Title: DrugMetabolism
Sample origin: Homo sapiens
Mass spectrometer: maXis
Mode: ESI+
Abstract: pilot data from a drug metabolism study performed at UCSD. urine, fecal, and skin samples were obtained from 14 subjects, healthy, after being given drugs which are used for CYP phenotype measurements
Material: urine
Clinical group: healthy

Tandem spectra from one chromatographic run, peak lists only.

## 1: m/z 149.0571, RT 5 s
m/z	相対強度
84.9549	2
88.0722	3
97.0079	2
99.0442	3
105.0304	10
107.0717	3
128.0022	2
130.9628	5
131.9960	6
145.0096	2
149.0584	100

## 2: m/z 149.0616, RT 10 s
m/z	相対強度
96.9921	4
105.0319	15
130.0201	4
130.0918	6
131.0480	6
132.0015	9
149.0582	100

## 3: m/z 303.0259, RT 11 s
m/z	相対強度
200.9677	10
201.9734	18
214.9136	12
216.0037	11
216.9560	9
216.9962	9
217.9368	10
218.9789	22
219.9838	13
233.0049	15
234.9585	17
236.9545	16
250.9430	31
256.9238	10
257.0154	12
260.1314	13
261.0039	100
262.0077	39
263.0046	24
276.0312	15
276.9805	9
290.0305	9

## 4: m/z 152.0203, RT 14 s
m/z	相対強度
76.0712	100
77.0741	5
111.0083	3
119.0145	3
128.0175	4
133.0442	2
152.0197	20

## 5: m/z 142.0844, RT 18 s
m/z	相対強度
84.0774	1
96.0773	6
98.0934	2
114.0486	1
142.0840	100

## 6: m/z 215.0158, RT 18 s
m/z	相対強度
84.0797	1
99.0032	1
112.0702	1
124.9523	1
130.0839	1
158.0806	6
169.0977	3
169.1315	2
171.0792	3
175.1438	1
177.0279	1
182.0933	1
196.9988	1
197.0808	1
199.1105	1
201.0054	1
215.0162	100

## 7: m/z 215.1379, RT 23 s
m/z	相対強度
116.0660	7
123.0543	5
124.0688	5
136.0749	6
137.0572	14
142.9623	8
152.0683	6
170.1158	6
215.1390	100

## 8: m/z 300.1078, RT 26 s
m/z	相対強度
85.0256	13
98.0629	2
116.0659	5
122.0222	3
134.0203	4
136.9257	3
139.0027	5
144.0985	3
145.1073	3
146.0805	5
151.0897	3
153.0634	7
154.0525	2
154.0734	2
157.0818	2
157.1089	2
167.0554	7
174.0306	2
241.0259	2
241.9342	3
283.1570	3
300.1100	100

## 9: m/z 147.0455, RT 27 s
m/z	相対強度
85.9793	2
86.0568	100
87.0405	8
104.0692	4
119.0144	14
128.0713	2
130.0575	2
130.9986	2
147.0458	39

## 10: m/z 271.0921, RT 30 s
m/z	相対強度
115.0364	3
122.0207	21
133.0468	6
134.0523	3
139.0478	100
140.0304	3
140.0505	6
152.0618	3
208.0982	2
271.0911	21

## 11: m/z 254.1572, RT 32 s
m/z	相対強度
84.0777	5
85.0283	6
111.0765	7
139.1063	5
145.0484	6
148.0380	4
167.1444	6
192.1451	5
193.0393	11
194.1391	8
195.0609	8
195.1120	39
195.9147	6
201.0205	5
207.1525	7
216.0483	5
221.1080	6
238.1321	7
239.1375	6
254.1565	100

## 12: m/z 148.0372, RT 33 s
m/z	相対強度
81.0310	8
87.0266	6
87.0878	6
105.0287	13
120.0406	16
128.9537	7
128.9952	5
130.0500	5
137.0435	10
146.0324	13
148.0377	100

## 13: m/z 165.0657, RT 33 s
m/z	相対強度
100.9391	5
112.9812	9
120.0795	6
124.0453	30
130.0179	12
132.0160	6
139.0264	21
141.0225	7
147.0523	10
148.0387	5
148.0558	5
148.1135	4
149.0464	7
150.0418	10
165.0644	100

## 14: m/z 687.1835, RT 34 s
m/z	相対強度
189.0369	100
190.0419	5
207.0534	8
230.0632	3
355.0883	50
356.0893	11
492.5791	2

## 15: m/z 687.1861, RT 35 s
m/z	相対強度
142.9398	8
184.0061	10
188.0110	7
189.0384	100
190.0421	11
207.0475	20
232.9097	9
263.0760	7
292.9009	6
328.0330	9
328.9714	11
355.0874	47
356.0845	8
383.0583	5
392.8270	6
416.1463	6
426.9266	6
442.9042	7
498.9380	7
554.8643	6
571.1470	6
623.0273	6

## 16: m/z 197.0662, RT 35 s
m/z	相対強度
98.9801	10
114.0509	2
121.0694	3
126.0633	2
136.9282	2
138.0665	2
139.0336	2
151.0629	2
155.0691	3
156.0647	3
156.9651	2
171.0880	11
172.9908	2
176.0136	2
177.9491	3
179.0904	2
179.1159	3
181.0947	4
182.0100	3
182.0405	4
190.9591	2
197.0673	100

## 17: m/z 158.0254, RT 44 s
m/z	相対強度
99.0352	4
100.0717	4
106.9896	14
115.0043	4
115.9386	4
116.9809	5
125.0005	9
126.0239	4
128.9469	3
132.9537	5
133.9774	6
134.9671	10
139.0063	4
140.0644	4
143.9777	6
144.9710	5
146.9604	6
148.9567	3
152.9961	3
158.0246	100

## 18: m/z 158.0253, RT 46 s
m/z	相対強度
90.9477	3
98.0564	2
100.0732	12
106.9595	3
106.9850	2
112.0169	2
112.0712	2
115.0181	2
125.0020	2
125.0216	2
128.9500	3
133.9489	3
134.0575	3
140.0681	9
158.0259	100

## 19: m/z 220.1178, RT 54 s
m/z	相対強度
90.0510	41
100.0355	2
116.0281	3
118.0470	3
119.0824	3
124.0717	14
134.9374	2
136.9269	6
142.0862	2
154.9397	4
160.0974	3
160.9636	3
169.0329	3
174.1072	4
174.9945	3
179.9591	2
184.1009	11
190.9631	3
198.9464	2
202.1074	46
203.8939	2
220.1192	100

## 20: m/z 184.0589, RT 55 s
m/z	相対強度
81.0199	8
100.0746	5
112.9517	10
114.9357	5
114.9503	7
125.0220	40
137.0662	9
140.0616	7
141.9543	19
142.9627	5
144.9920	6
159.9667	34
160.9718	10
163.0051	7
166.0524	11
166.0820	9
170.0773	5
184.0587	100

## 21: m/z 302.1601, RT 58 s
m/z	相対強度
85.0260	6
86.0290	7
120.9639	9
125.0692	4
130.0859	5
141.0495	6
144.1055	6
162.0534	5
191.9873	5
197.0829	12
204.0615	15
213.1248	6
221.8793	7
225.0728	10
243.0302	5
243.0873	15
260.8961	5
279.9283	5
284.0193	7
284.8368	6
300.1469	6
302.1612	100

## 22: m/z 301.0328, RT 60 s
m/z	相対強度
85.0242	19
89.0561	21
120.9620	100
139.0710	20
148.9990	23
151.0071	22
181.0567	24
197.0746	30
212.9442	14
229.1183	19
241.0453	19
242.2378	16
248.9689	14
259.0432	32
261.0564	21
268.9296	16
299.1629	21

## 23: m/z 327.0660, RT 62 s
m/z	相対強度
141.0919	4
151.0352	36
152.0365	6
181.0694	10
199.0193	18
210.9523	5
214.0150	5
265.1458	9
268.9344	5
283.0272	7
283.0464	6
298.9772	5
302.0462	8
309.0158	5
311.9838	5
315.0796	6
327.0704	100

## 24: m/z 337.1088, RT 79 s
m/z	相対強度
115.0223	2
120.0063	2
121.0264	2
141.0164	2
143.0139	10
144.0181	2
159.0227	2
161.0152	3
175.0329	2
214.9137	2
335.2057	5
337.1057	100

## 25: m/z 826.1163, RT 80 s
m/z	相対強度
164.9159	4
188.0690	11
205.0635	3
205.0940	38
206.0865	3
253.0884	4
331.9622	3
361.0441	3
394.9701	3
475.9736	3
477.9813	3
488.8863	3
497.9827	3
558.0422	3
621.7737	3
622.0287	100
623.0402	17
624.0450	7
644.0050	3
670.9085	3
685.7469	3
731.9674	4

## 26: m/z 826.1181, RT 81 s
m/z	相対強度
146.0485	3
188.0675	13
189.0678	3
190.0760	3
191.9590	2
203.0499	3
203.1315	3
205.0978	58
207.1066	3
309.9497	3
400.8903	3
415.9704	2
448.9154	3
536.8843	3
550.0686	2
615.4581	4
621.9073	4
622.0286	100
623.0280	20
624.0336	3
644.0101	5
747.0156	2

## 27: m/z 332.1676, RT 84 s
m/z	相対強度
85.0226	7
134.0594	6
144.0982	5
149.0586	100
160.0007	6
171.0664	8
211.9397	5
213.0764	12
217.0033	6
224.0261	5
226.9489	5
243.0258	5
255.0881	5
271.2215	8
271.9387	6
279.7454	8
283.1105	6
287.9830	18
305.9920	17
317.2639	8
329.0093	13
332.1693	52

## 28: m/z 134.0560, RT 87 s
m/z	相対強度
116.9298	7
134.0589	100

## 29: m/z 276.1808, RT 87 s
m/z	相対強度
85.0243	15
97.0613	10
115.0725	5
145.0466	17
188.0758	7
190.9593	4
199.0930	5
200.0368	4
200.0967	4
200.9779	4
212.9837	4
213.9311	8
217.1085	13
221.1166	3
233.9755	6
259.0185	4
266.9076	5
276.1819	100

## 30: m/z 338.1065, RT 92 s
m/z	相対強度
162.0552	59
218.9336	9
234.8763	9
253.0572	8
256.0954	10
278.8666	8
305.9929	9
338.1085	100

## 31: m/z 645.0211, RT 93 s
m/z	相対強度
192.8858	42
212.8737	50
285.0059	82
285.8645	66
308.9528	63
321.9822	63
327.3963	47
331.0257	66
349.0833	55
366.9348	71
387.7262	68
462.0032	53
466.0010	47
466.8735	53
476.9344	100
531.7553	63
539.9206	58
603.0153	55

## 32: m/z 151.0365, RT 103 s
m/z	相対強度
121.0256	4
128.0177	11
131.9992	21
138.0240	6
146.0262	8
151.0380	100

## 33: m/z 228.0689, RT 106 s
m/z	相対強度
105.9268	3
116.0710	5
127.0332	4
128.9461	4
146.9509	4
150.0536	4
151.0257	3
152.0429	13
157.0556	4
171.0636	3
180.0876	5
181.9498	3
186.9590	5
198.0784	10
199.0620	5
204.9478	3
208.9881	3
212.9485	4
216.8988	3
226.0505	4
228.0681	100

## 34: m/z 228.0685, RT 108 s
m/z	相対強度
116.0601	1
130.9626	1
149.0557	1
149.9410	1
150.0531	13
158.9009	1
159.9669	1
163.0688	2
166.0455	1
168.0800	1
173.0615	1
180.0612	1
181.0688	4
182.9207	1
183.0570	1
186.9627	1
198.0772	3
210.1266	1
214.0517	3
226.2467	1
228.0676	100

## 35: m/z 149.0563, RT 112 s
m/z	相対強度
89.9354	6
105.0320	17
147.0478	10
149.0591	100

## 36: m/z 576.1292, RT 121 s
m/z	相対強度
174.0190	5
180.0656	6
192.0340	8
210.0426	7
218.0100	3
236.0218	7
237.0253	2
254.0335	14
272.0443	5
309.0759	2
327.0940	7
328.1093	3
345.1154	7
353.0779	2
358.0612	2
371.0946	5
397.0717	45
398.0761	7
415.0828	100
416.0833	18
417.0862	2
433.0915	3

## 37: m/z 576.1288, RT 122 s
m/z	相対強度
174.0177	4
180.0433	4
180.0670	7
192.0262	3
210.0516	5
218.0144	8
236.0227	18
237.0253	3
254.0334	10
272.0455	4
327.1082	4
345.1149	5
358.0645	4
371.0952	3
379.0671	4
397.0713	49
398.0735	8
399.0742	5
415.0802	100
416.0853	20
417.0816	6
433.0826	4

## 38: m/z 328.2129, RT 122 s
m/z	相対強度
85.0268	8
106.0438	12
110.0584	11
130.0772	4
149.0964	9
152.0693	21
167.1032	4
178.9768	4
180.0988	5
197.1252	7
228.0459	4
248.0782	4
251.1258	19
277.0060	3
296.0707	5
299.3519	3
328.2126	100

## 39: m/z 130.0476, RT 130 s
m/z	相対強度
83.0583	3
84.0408	55
85.0445	3
101.0801	1
130.0473	100

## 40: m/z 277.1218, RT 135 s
m/z	相対強度
85.0487	4
111.0769	4
112.0714	8
120.0570	5
126.0904	6
130.0823	40
138.0877	4
140.0747	3
154.0836	11
171.1136	3
172.0959	100
173.0979	6
174.0888	4
199.1070	13
217.0987	7
231.1125	4
235.1062	4
236.0237	4
259.1111	56
260.1069	10
275.2247	4
277.1232	22

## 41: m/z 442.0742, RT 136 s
m/z	相対強度
136.0747	20
137.0745	7
145.0465	7
149.0557	7
151.0970	60
152.0997	21
163.0335	9
168.1007	8
177.0601	13
181.0519	10
182.0019	6
193.1301	10
198.0596	100
199.0708	7
239.1083	7
265.1248	8
267.1267	8
274.9719	8
389.1552	7
434.6661	9
440.2012	8
442.0696	20

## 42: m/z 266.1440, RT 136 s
m/z	相対強度
83.0544	8
84.0362	8
85.0258	10
91.0488	11
107.0465	9
120.0794	11
130.0473	100
136.0730	13
147.0688	8
151.0732	8
158.0613	9
169.0566	18
170.0780	9
201.0370	9
202.0884	8
207.0630	19
226.9654	8
238.0230	11
247.1077	11
248.0940	16
253.0322	8
261.0173	8

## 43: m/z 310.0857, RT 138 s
m/z	相対強度
88.0366	3
130.0482	20
181.0421	100
182.0441	8
310.0869	18

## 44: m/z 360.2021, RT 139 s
m/z	相対強度
105.0294	12
131.0725	9
150.0584	7
157.0827	9
163.0765	19
165.0521	9
165.0873	35
167.1048	43
183.1130	7
185.1182	16
213.1258	8
239.0941	16
263.0991	10
263.9918	9
283.1127	8
300.0686	10
305.1474	11
313.1224	7
315.0492	9
355.9570	8
358.0831	11
360.2042	100

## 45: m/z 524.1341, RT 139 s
m/z	相対強度
150.0892	3
151.0954	3
165.0636	6
182.0620	8
183.0630	2
313.1447	3
346.1222	81
347.1251	18
348.1159	5
349.0995	2
522.1537	100

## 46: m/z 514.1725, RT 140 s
m/z	相対強度
115.0407	5
201.1269	15
233.1309	5
258.1852	100
259.1835	22
260.1892	5
299.1312	9
301.9911	4
309.1254	5
310.8164	5
337.0992	10
339.1129	5
361.0691	5
405.0974	7
407.7295	5
414.9668	5
416.2114	11
434.2186	61
435.2230	21
446.5138	8
460.0774	6
514.1722	66

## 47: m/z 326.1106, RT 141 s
m/z	相対強度
76.0382	8
86.0935	8
123.0498	8
130.0494	9
130.0636	8
142.0604	7
145.0534	7
155.1144	12
182.0493	10
183.1081	9
186.0272	7
188.0335	8
196.1093	10
208.0347	10
233.0845	11
244.0162	7
258.1873	8
307.1180	11
308.1246	7
309.0937	17
311.0292	8
326.1145	100

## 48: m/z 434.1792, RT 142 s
m/z	相対強度
104.0440	2
120.0831	2
157.0628	1
183.0500	2
187.0414	2
187.1119	1
199.1127	14
200.1110	3
223.1328	2
225.1457	1
228.0864	3
236.1640	1
240.0568	1
258.1472	10
258.1810	3
259.0688	2
259.1501	2
275.0268	2
277.0951	2
408.0489	2
418.1666	2
434.1809	100

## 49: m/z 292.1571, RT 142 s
m/z	相対強度
85.0248	5
89.0376	36
121.0657	7
148.0231	4
148.0916	4
170.1207	5
195.1326	6
197.0641	4
215.0667	5
226.1129	4
233.0883	5
237.1441	6
282.9637	4
292.1579	100

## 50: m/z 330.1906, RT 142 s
m/z	相対強度
85.0235	6
135.0537	18
136.0753	12
149.0552	57
150.0886	10
151.0723	10
151.0979	73
152.0749	11
152.1008	15
154.0818	14
168.1024	7
169.1030	6
181.0621	8
198.0573	100
199.0639	6
268.1093	7
271.1158	14
271.1432	9
316.1024	8
325.0788	6
328.1137	10
330.1915	85

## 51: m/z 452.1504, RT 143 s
m/z	相対強度
136.0747	4
137.0789	4
138.1005	5
152.0876	11
165.0937	10
167.0876	5
173.0848	4
240.9261	4
269.2797	4
282.1550	8
283.1284	4
285.1414	29
286.1443	7
298.1487	8
300.1666	100
301.1674	9
302.1640	4
331.1271	16
333.1292	4
450.1520	5
450.2321	8
452.1505	96

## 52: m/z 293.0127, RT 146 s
m/z	相対強度
85.0220	5
116.0080	10
171.1119	4
184.0044	5
227.1064	5
229.7471	4
230.9704	13
238.9764	6
251.8806	7
252.0234	5
253.1068	5
255.1620	6
257.1230	5
276.0424	5
293.0156	100

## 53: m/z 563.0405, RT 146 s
m/z	相対強度
142.9494	10
156.0049	7
194.0771	7
285.1348	9
288.1216	10
293.0136	100
293.1323	8
293.2710	7
294.0038	8
295.1462	7
296.0133	8
311.0225	9
326.1381	8
326.9859	10
332.0697	11
337.0869	21
356.9380	11
373.0752	10
416.9403	8
425.8428	11
466.9878	8
479.5157	8

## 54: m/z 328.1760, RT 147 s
m/z	相対強度
119.0818	8
128.0679	27
151.0087	6
153.1247	5
168.0550	6
178.0837	6
191.0528	7
207.1049	11
226.1135	7
239.1033	8
245.0437	6
260.0864	13
264.1662	7
282.0941	6
282.1648	13
283.1715	8
284.1738	7
286.0860	6
288.0820	7
311.1700	10
326.1852	13
328.1746	100

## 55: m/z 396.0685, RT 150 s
m/z	相対強度
79.0476	6
120.0789	5
149.0674	6
150.0898	13
151.0975	15
182.0605	36
184.0481	7
201.0893	9
202.1000	6
204.1466	6
205.0910	6
221.0784	6
223.0573	10
229.0502	8
245.0657	10
315.0247	6
316.1129	88
317.1155	20
317.8041	7
337.1008	19
394.1455	7
396.0705	100

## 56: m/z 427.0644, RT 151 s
m/z	相対強度
151.0984	6
165.0641	20
166.0329	15
181.0068	7
182.0624	32
184.0636	9
198.0281	5
199.0195	22
225.1001	5
227.1019	6
249.1235	7
251.0310	95
252.0393	20
253.0352	8
269.0383	22
313.1476	12
346.1212	69
347.1274	15
348.1200	6
350.1290	8
369.0407	7
427.0670	100

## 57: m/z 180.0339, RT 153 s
m/z	相対強度
107.0712	5
120.0420	2
122.0573	6
135.0705	1
136.0711	2
137.0116	3
137.0790	1
138.0627	3
139.0621	3
150.0551	15
151.0580	2
152.0690	1
162.1295	2
163.0629	16
165.0096	24
166.0510	5
168.0651	10
180.0339	100

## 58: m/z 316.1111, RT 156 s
m/z	相対強度
96.0454	5
99.0701	3
105.0109	2
121.0582	6
136.0731	18
137.0810	3
149.0604	43
150.0759	7
155.1053	3
168.0461	35
169.0461	6
181.0385	4
186.0248	2
232.9858	6
238.0986	3
246.1488	3
268.0996	4
283.1285	5
292.0839	3
295.1282	3
314.0926	4
316.1138	100

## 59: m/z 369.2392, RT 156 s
m/z	相対強度
100.0703	14
119.0792	6
147.1122	5
167.0663	6
169.1325	42
191.1095	6
193.1045	7
194.1561	5
217.0284	12
229.0642	5
244.9232	9
269.1338	7
279.7302	8
281.0314	6
338.0074	12
338.9969	6
351.2345	12
352.2268	6
360.0284	9
367.1696	6
367.2898	9
369.2391	100

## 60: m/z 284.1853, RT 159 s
m/z	相対強度
85.0265	39
86.0300	27
95.0808	51
110.9723	25
134.1001	32
141.1085	56
178.0829	23
189.0816	45
197.0704	29
203.1156	26
225.1080	100
226.1241	29
239.1421	21
242.0209	23
243.0404	23
257.1084	22
274.0282	25

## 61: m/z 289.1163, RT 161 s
m/z	相対強度
83.0458	7
107.0692	8
135.0775	6
161.0273	5
162.1357	5
168.0692	5
201.0939	6
213.1151	6
215.1700	5
219.1365	6
221.0691	9
225.0568	5
253.1508	11
255.1505	5
267.0159	7
289.1164	100

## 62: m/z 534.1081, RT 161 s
m/z	相対強度
126.0359	4
219.0312	5
223.0232	3
293.0485	4
299.0426	5
310.0370	5
311.0534	12
312.0721	6
313.0531	5
321.0538	4
337.0922	5
340.0658	65
341.0674	14
342.0653	19
343.0595	8
358.0732	42
358.1328	4
359.0793	4
360.0670	8
361.0988	4
371.1766	5
534.1067	100

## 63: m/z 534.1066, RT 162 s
m/z	相対強度
218.0052	4
247.1746	4
273.0595	4
279.1728	5
292.2899	5
311.0593	17
313.0544	6
313.0922	4
313.1449	4
337.1043	4
338.0752	7
340.0642	34
341.0714	11
342.0635	18
343.0676	10
350.1616	6
354.1245	6
358.0757	27
359.0815	17
360.0996	14
494.9417	4
534.1066	100
